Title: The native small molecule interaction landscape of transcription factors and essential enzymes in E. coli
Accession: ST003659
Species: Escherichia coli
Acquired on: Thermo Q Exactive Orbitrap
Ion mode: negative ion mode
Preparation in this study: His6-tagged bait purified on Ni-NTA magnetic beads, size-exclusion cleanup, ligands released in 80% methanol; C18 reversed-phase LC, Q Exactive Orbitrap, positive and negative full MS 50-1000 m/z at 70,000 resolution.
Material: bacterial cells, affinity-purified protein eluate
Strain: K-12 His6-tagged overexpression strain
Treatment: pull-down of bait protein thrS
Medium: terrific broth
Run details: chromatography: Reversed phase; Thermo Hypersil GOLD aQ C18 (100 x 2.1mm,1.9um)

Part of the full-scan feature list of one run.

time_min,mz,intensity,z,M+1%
6.87,474.966,3.0e4,-,-
6.89,475.246,9.5e4,-,-
6.89,173.099,2.9e4,-,-
6.89,211.060,2.5e4,-,-
6.89,144.054,2.4e4,-,-
6.92,281.143,1.3e5,-,-
6.92,348.899,1.3e5,-,-
6.92,161.099,6.9e4,-,-
6.92,262.818,6.6e4,-,-
6.92,315.136,5.9e4,-,-
6.92,380.032,4.9e4,-,-
6.92,387.311,4.3e4,-,-
6.92,293.124,4.3e4,-,-
6.92,311.223,4.1e4,-,-
6.92,134.864,3.8e4,-,-
6.92,311.259,3.3e4,-,-
6.92,358.993,2.6e4,-,-
6.92,214.071,2.5e4,-,-
6.94,212.834,9.4e4,-,-
6.94,225.185,5.3e4,-,-
6.94,172.060,3.9e4,-,-
6.94,305.124,3.8e4,-,-
6.94,171.847,2.8e4,-,-
6.94,227.055,2.8e4,-,-
6.94,284.974,2.8e4,-,-
6.94,315.108,2.7e4,-,-
6.96,316.935,1.3e5,-,-
6.96,314.939,1.2e5,-,-
6.96,519.272,6.3e4,-,-
6.96,244.997,3.6e4,-,-
6.96,123.080,2.9e4,-,-
6.98,214.832,9.7e4,-,-
6.98,367.285,6.5e4,-,-
6.98,136.039,3.9e4,-,-
6.98,209.081,2.8e4,-,-
6.98,327.163,2.8e4,-,-
7.00,344.223,8.6e4,-,-
7.00,277.180,5.5e4,-,-
7.00,205.126,4.7e4,-,-
7.00,441.322,4.6e4,-,-
7.00,385.296,3.9e4,-,-
7.00,307.140,3.5e4,-,-
7.02,355.285,1.4e5,-,-
7.02,249.149,4.5e4,-,-
7.02,295.227,2.9e4,-,-
7.04,163.075,1.3e5,-,-
7.06,425.327,6.1e4,-,-
7.06,243.196,3.8e4,-,-
7.06,158.081,3.3e4,-,-
7.08,124.990,6.1e4,-,-
7.08,202.071,4.6e4,-,-
7.08,343.158,4.4e4,-,-
7.08,385.186,3.5e4,-,-
7.08,369.155,2.7e4,-,-
7.10,234.157,4.5e4,-,-
7.10,239.201,3.8e4,-,-
7.12,369.300,7.4e4,-,-
7.12,343.230,5.8e4,-,-
7.12,283.137,5.6e4,-,-
7.12,259.819,3.8e4,-,-
7.12,170.118,3.7e4,-,-
7.12,319.140,3.4e4,-,-
7.12,194.988,3.2e4,-,-
7.12,149.951,3.0e4,-,-
7.12,297.170,2.9e4,-,-
7.14,127.896,8.9e4,-,-
7.14,169.848,7.9e4,-,-
7.14,544.966,6.7e4,-,-
7.14,151.057,5.9e4,-,-
7.14,371.316,5.9e4,-,-
7.14,210.076,4.3e4,-,-
7.14,132.922,3.4e4,-,-
7.14,237.113,3.2e4,-,-
7.14,235.953,3.2e4,-,-
7.14,231.050,3.0e4,-,-
7.14,180.066,2.8e4,-,-
7.16,156.011,4.6e4,-,-
7.16,216.087,4.5e4,-,-
7.16,201.039,3.8e4,-,-
7.16,297.098,3.4e4,-,-
7.16,145.013,3.3e4,-,-
7.16,247.118,3.1e4,-,-
7.16,169.069,3.0e4,-,-
7.18,298.246,4.2e4,-,-
7.18,216.830,4.2e4,-,-
7.18,261.098,3.7e4,-,-
7.18,357.174,3.3e4,-,-
7.18,140.985,2.8e4,-,-
7.20,365.233,1.2e5,-,-
7.20,175.115,7.0e4,-,-
7.20,257.212,4.9e4,-,-
7.20,199.115,4.9e4,-,-
7.20,309.153,4.3e4,-,-
7.20,158.045,3.8e4,-,-
7.20,341.196,3.5e4,-,-
7.20,429.212,3.0e4,-,-
7.20,301.093,2.9e4,-,-
7.20,299.186,2.9e4,-,-
7.22,245.030,6.9e4,-,-
7.22,187.115,3.5e4,-,-
7.22,317.070,3.2e4,-,-
7.22,399.202,3.0e4,-,-
7.22,383.207,3.0e4,-,-
7.22,114.055,2.9e4,-,-
7.24,283.191,4.1e4,-,-
7.24,311.223,3.8e4,-,-
7.24,353.160,3.2e4,-,-
7.24,113.034,2.7e4,-,-
7.26,466.247,1.2e5,-,-
7.26,452.232,1.2e5,-,-
7.26,500.199,1.0e5,-,-
7.26,349.130,9.2e4,-,-
7.26,445.258,8.9e4,-,-
7.26,173.099,5.6e4,-,-
7.26,219.142,5.4e4,-,-
7.26,226.006,4.2e4,-,-
7.26,260.818,4.2e4,-,-
7.26,125.096,4.0e4,-,-
7.26,401.327,3.6e4,-,-
7.26,362.743,3.2e4,-,-
7.26,197.154,3.2e4,-,-
7.26,214.071,3.1e4,-,-
7.26,209.154,3.0e4,-,-
7.28,673.419,1.2e5,-,-
7.28,405.065,6.8e4,-,-
7.28,311.150,5.4e4,-,-
7.28,235.133,4.1e4,-,-
7.28,193.086,3.9e4,-,-
7.28,403.233,3.8e4,-,-
7.28,256.819,3.8e4,-,-
7.30,412.176,1.2e5,-,-
7.30,227.004,3.2e4,-,-
7.32,585.016,1.3e5,-,-
7.32,175.075,1.0e5,-,-
7.32,205.086,7.4e4,-,-
7.32,445.186,6.7e4,-,-
7.32,316.779,5.0e4,-,-
7.34,132.899,1.2e5,-,-
7.34,323.169,9.9e4,-,-
7.34,192.910,6.7e4,-,-
7.34,214.859,6.4e4,-,-
7.34,295.831,5.6e4,-,-
7.34,651.351,4.3e4,-,-
7.34,177.091,4.3e4,-,-
7.34,303.018,4.1e4,-,-
7.34,297.046,3.7e4,-,-
7.34,371.207,3.2e4,-,-
7.36,467.373,5.9e4,-,-
7.36,194.045,4.0e4,-,-
7.36,170.118,3.8e4,-,-
7.36,241.180,3.7e4,-,-
7.36,285.207,3.2e4,-,-
7.38,241.976,4.0e4,-,-
7.38,325.165,3.8e4,-,-
7.38,230.945,3.7e4,-,-
7.40,411.093,1.0e5,-,-
7.40,225.149,3.7e4,-,-
7.42,629.390,6.7e4,-,-
7.42,411.347,6.4e4,-,-
7.42,229.965,4.7e4,-,-
7.42,315.058,4.6e4,-,-
7.42,174.953,4.0e4,-,-
7.42,413.218,3.7e4,-,-
7.42,373.044,3.4e4,-,-
7.42,339.144,3.4e4,-,-
7.44,243.018,8.1e4,-,-
7.44,219.087,6.5e4,-,-
7.44,375.024,6.0e4,-,-
7.44,385.186,5.2e4,-,-
7.44,189.131,5.0e4,-,-
7.44,385.223,4.8e4,-,-
7.44,196.902,4.5e4,-,-
7.44,471.260,4.4e4,-,-
7.44,155.946,4.4e4,-,-
7.44,167.034,4.2e4,-,-
7.44,132.922,4.1e4,-,-
7.44,232.924,4.1e4,-,-
7.44,407.228,3.9e4,-,-
7.44,339.181,3.8e4,-,-
7.44,194.988,3.8e4,-,-
7.44,261.098,3.7e4,-,-
7.44,158.045,3.7e4,-,-
7.44,299.186,3.6e4,-,-
7.46,115.919,8.6e4,-,-
7.46,223.133,7.7e4,-,-
7.46,138.055,4.7e4,-,-
7.46,135.080,4.2e4,-,-
7.46,146.986,3.7e4,-,-
7.46,234.157,3.5e4,-,-
7.48,149.096,5.2e4,-,-
7.48,172.060,4.2e4,-,-
7.50,125.899,1.3e5,-,-
7.50,337.184,8.4e4,-,-
7.50,143.914,3.1e4,-,-
7.52,137.891,1.1e5,-,-
7.52,136.006,1.1e5,-,-
7.52,468.243,7.6e4,-,-
7.52,733.453,7.1e4,-,-
7.52,311.974,5.6e4,-,-
7.52,465.101,3.2e4,-,-
